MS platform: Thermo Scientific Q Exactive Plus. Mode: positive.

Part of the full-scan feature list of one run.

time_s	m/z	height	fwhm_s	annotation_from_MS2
40	110.0085	9.2e6	3
40	128.0190	8.8e6	4
40	90.5257	8.6e6	3
40	82.5372	7.9e6	3
40	151.0350	7.8e6	3
40	82.0139	7.6e6	3
40	149.9526	6.7e6	4
40	84.9597	5.7e6	3
40	125.9860	5.1e6	3
40	94.0449	4.7e6	3
40	99.5309	4.3e6	3
40	86.0964	4.1e6	3
40	84.0806	5.3e6	3
42	147.1124	1.4e8	3
42	130.0859	7.5e7	3
42	156.0765	3.9e7	4	histidine, C6H9N3O2 [M+H]+
42	121.0681	1.6e7	3
42	212.1025	8.7e6	3
42	241.1291	6.7e6	3	Anserine, C10H16N4O3 [M+H]+
42	170.0921	6.5e6	3
42	133.0968	5.3e6	3
42	116.0703	3.8e6	3
43	175.1187	5.2e6	7	Arginine, C6H14N4O2 [M+H]+
43	185.0684	3.9e6	2
43	189.1593	9.3e7	5	Nepsilon,nepsilon,nepsilon-trimethyllysine, C9H20N2O2 [M+H]+
43	223.0243	1.2e7	3
43	227.1153	5.8e6	4
43	231.9883	4.5e6	3
44	290.8467	1.0e8	3
44	206.8856	5.0e7	3
44	124.9224	1.6e7	3
45	212.8515	1.9e7	2
45	151.6254	8.3e6	2
45	265.1115	4.9e6	3
45	214.8496	4.0e6	2
46	134.1172	4.0e7	2
46	106.0496	3.4e7	3
46	174.8957	1.6e7	4
46	185.0320	1.5e7	2
46	105.1101	1.1e7	2
46	167.0734	9.4e6	3
46	169.0844	7.8e6	2
46	133.0605	7.1e6	4
46	209.9562	5.6e6	2
46	319.1606	4.9e6	7
46	168.5923	4.2e6	3
46	176.1024	1.4e8	3
46	214.0584	9.4e7	3
46	90.0548	8.7e7	2
46	159.0762	8.6e7	3
46	104.0704	7.7e7	3
46	120.0652	7.4e7	4
46	130.0496	6.8e7	4
46	134.0445	6.1e7	4	C4H7NO4 [M+H]+
46	147.0761	4.5e7	4	Glutamine, C5H10N2O3 [M+H]+
46	84.0444	3.0e7	2
46	203.1499	1.2e7	2
46	86.0600	1.2e7	3
46	88.0392	8.2e6	4
46	113.0706	7.5e6	3
46	116.0340	5.2e6	3
46	295.1131	5.0e6	3
46	201.9332	4.7e6	2
46	336.1770	4.5e6	3
46	163.9775	4.5e6	2
47	148.0600	2.1e8	3
47	176.0916	1.1e8	3	C7H14NO4+
47	219.0262	3.7e7	3
47	162.1121	2.6e7	3
47	102.0547	1.8e7	3
47	229.1291	1.6e7	3	C9H17N4O3+
47	320.1445	1.1e7	4
47	247.1396	8.6e6	3
47	186.0159	6.3e6	3
47	266.1230	5.7e6	3
47	166.0529	5.4e6	2
47	252.1073	4.9e6	3
47	291.1180	4.6e6	3
47	358.1002	4.0e6	3
48	132.0765	1.1e7	3
48	114.0659	7.5e6	3
48	205.0816	5.2e6	4
48	381.0784	5.0e6	3
48	112.9996	4.6e6	4
48	160.0965	3.2e8	3	C7H14NO3+
48	146.1172	3.1e8	2	C7H16NO2+
48	141.0655	1.1e8	4
48	171.0761	2.8e7	3	C7H11N2O3+
48	161.0917	8.7e6	2
48	276.1185	7.1e6	4
48	249.1077	7.0e6	4
48	348.0684	6.9e6	3
48	422.1048	6.8e6	3
48	310.1126	5.6e6	3
48	162.0759	3.9e6	4
49	116.0704	3.0e8	3
49	131.1177	6.6e7	2	C6H14N2O [M+H]+
49	260.0527	2.8e7	3
49	114.0912	2.7e7	4
49	222.0970	1.5e7	3	C8H16NO6+
49	363.0681	1.3e7	4
49	219.0973	8.7e6	3
49	138.0547	6.8e6	3
49	201.0866	6.2e6	2
49	277.1027	5.7e6	4
49	384.1492	4.8e6	3
50	101.0596	3.5e7	4
50	100.0755	2.2e7	3
50	144.1018	1.4e7	3
50	278.1231	1.4e7	3	C11H20NO7+
50	174.0759	6.7e6	4
50	189.1230	6.4e6	4
50	144.1382	6.4e6	2
50	342.1390	6.2e6	3
50	246.1082	5.9e6	3
50	112.0503	5.1e6	4
50	202.0819	3.8e6	3
51	229.1544	6.0e8	2
51	118.0860	4.0e8	3
51	182.0810	1.4e8	4	C9H12NO3+
51	130.0861	1.1e8	3
51	159.1490	9.6e7	2	C3:0 Cadaverine, C8H18N2O [M+H]+
51	204.0865	8.7e7	3	C8H14NO5+
51	162.0581	3.9e7	2
51	86.0964	3.4e7	3	C5H12N+
51	137.0456	2.7e7	2
51	165.0545	2.7e7	2
51	133.0316	2.5e7	2
51	136.0755	2.4e7	2	C8H10NO+
51	173.0919	1.8e7	3
51	186.0871	1.7e7	3
51	241.1544	1.7e7	2
51	84.0808	1.6e7	3	C5H10N+
51	245.1494	1.5e7	2	C11H21N2O4+
51	187.1075	1.5e7	3
51	123.0551	1.4e7	3
51	231.0973	1.3e7	3
51	247.1286	1.3e7	2
51	230.1860	1.2e7	2
51	186.0759	1.0e7	4	C8H12NO4+
51	215.1388	9.5e6	2
51	245.1131	9.0e6	3
51	230.1133	8.6e6	2
51	123.0438	8.4e6	3
51	175.1075	8.1e6	3
51	217.1182	8.1e6	3
51	385.1599	7.5e6	2
51	227.1024	6.7e6	2
51	121.0646	6.7e6	4
51	274.0917	6.6e6	3
51	166.0722	6.6e6	2
51	203.1023	6.3e6	3
51	219.1337	6.2e6	3
51	104.0527	6.1e6	2
51	152.0566	5.9e6	2
51	146.1306	5.6e6	3
51	203.1389	5.4e6	2
51	190.1071	5.0e6	3
51	151.0615	5.0e6	2
51	321.1652	4.9e6	2
51	119.0489	4.7e6	2
51	147.0439	4.1e6	2
51	113.0343	4.1e6	3
51	173.1396	4.0e6	2
52	98.9840	1.0e7	9
53	86.0964	9.1e7	2	C5H12N+
54	132.1016	4.4e8	4
54	384.1216	3.0e7	5
54	133.1050	2.9e7	4
54	242.0422	9.0e6	10
54	189.0521	4.2e6	5
55	86.0964	1.3e8	3	C5H12N+
55	124.0391	6.5e6	8
55	340.1320	6.4e6	5	C15H22N3O4S+
60	120.0806	5.8e6	6
61	166.0861	1.0e7	8	C9H12NO2+
76	145.1333	2.1e8	2
76	150.0581	1.5e8	3	Methionine, C5H11NO2S [M+H]+
76	118.0860	1.4e8	2
76	124.0392	6.7e7	2
76	133.0316	4.1e7	2	C5H9O2S+
76	130.0861	3.6e7	2
76	116.0705	1.9e7	3
76	139.0500	1.5e7	2
76	128.1068	1.2e7	2
76	104.0527	8.3e6	2
76	141.0657	8.0e6	2
76	86.0965	7.9e6	2
76	231.0974	7.3e6	2
76	84.0809	5.3e6	2
76	113.0344	5.0e6	3
76	176.0552	4.5e6	3
76	186.0871	4.4e6	2
76	154.0973	4.4e6	2
76	173.0920	3.9e6	2
76	229.1545	9.2e7	3
76	204.0865	8.1e7	3
76	162.0582	6.4e7	3
76	137.0456	3.2e7	2
76	186.0759	9.7e6	3	C8H12NO4+
